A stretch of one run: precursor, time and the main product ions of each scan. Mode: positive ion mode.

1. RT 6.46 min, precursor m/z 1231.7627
219.174=1000
220.180=113
259.170=375
260.177=350
261.180=278
301.182=261
369.211=350
413.238=236
631.404=105
703.433=122
733.441=111
937.586=228
938.554=93
994.623=117
1198.772=391
1199.795=251
1200.791=112
1231.780=234

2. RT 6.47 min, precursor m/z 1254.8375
81.943=35
130.029=37
156.128=41
163.040=84
203.108=159
217.160=51
219.105=70
219.178=210
220.180=42
259.169=1000
260.176=187
451.136=48
582.673=40
947.940=53
1130.879=54

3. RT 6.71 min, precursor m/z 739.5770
95.086=53
174.130=63
216.139=152
218.157=64
234.149=163
244.133=187
262.143=215
272.132=52
280.154=121
290.138=161
306.278=56
308.116=48
308.149=1000
309.152=188
326.161=146
447.354=50
551.504=227
552.511=54

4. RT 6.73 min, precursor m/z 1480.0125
90.050=11
98.990=11
130.823=12
242.087=13
510.211=44
521.016=13
539.166=45
539.241=1000
540.245=337
609.448=133
610.464=30
614.268=17
615.268=23
758.006=14
893.555=142
894.576=67
1188.151=14

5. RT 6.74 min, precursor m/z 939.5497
85.029=24
97.029=26
405.143=26
497.182=208
498.196=95
524.178=36
556.196=1000
557.198=536
558.200=150
569.204=83
570.220=48
629.225=812
630.228=397
631.225=122
661.249=154
662.257=92
663.253=40
683.371=64

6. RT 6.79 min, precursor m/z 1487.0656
262.257=24
510.213=24
539.241=1000
540.245=493
541.248=86
615.254=68
616.278=33
893.556=177
894.557=197
895.554=52

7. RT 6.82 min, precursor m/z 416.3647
95.085=13
107.049=13
122.073=25
123.081=21
138.068=13
150.068=237
151.075=1000
152.081=134
153.086=13
163.075=15
164.083=52
177.091=38
191.107=282
192.110=45
205.122=28
373.311=13
416.365=784

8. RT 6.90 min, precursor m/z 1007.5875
97.029=30
117.092=33
171.143=31
252.278=37
343.404=32
405.142=41
406.192=51
497.318=52
521.314=61
556.205=176
629.231=56
630.233=65
659.370=66
683.362=236
684.374=54
939.601=1000
940.606=604
941.629=148

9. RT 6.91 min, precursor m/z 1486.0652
262.255=16
510.214=15
524.228=11
538.237=10
539.164=42
539.241=1000
540.244=300
541.253=36
615.257=71
616.266=16
893.553=197
894.558=102
1372.280=12

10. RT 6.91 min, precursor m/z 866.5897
81.071=86
95.087=63
177.057=92
305.154=103
409.203=106
460.230=77
461.237=80
533.253=845
534.256=807
535.269=220
592.275=182
593.274=1000
594.281=616
595.297=228
731.475=258
847.594=75
848.604=232
866.578=398

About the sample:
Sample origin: Zea mays
Acquired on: Q-Exactive
Preparation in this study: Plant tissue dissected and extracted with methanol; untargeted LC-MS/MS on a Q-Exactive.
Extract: methanol
Treatment: untreated control
Material: corn plant tissue
Project: Corn-Bacillus Interaction V
Tags: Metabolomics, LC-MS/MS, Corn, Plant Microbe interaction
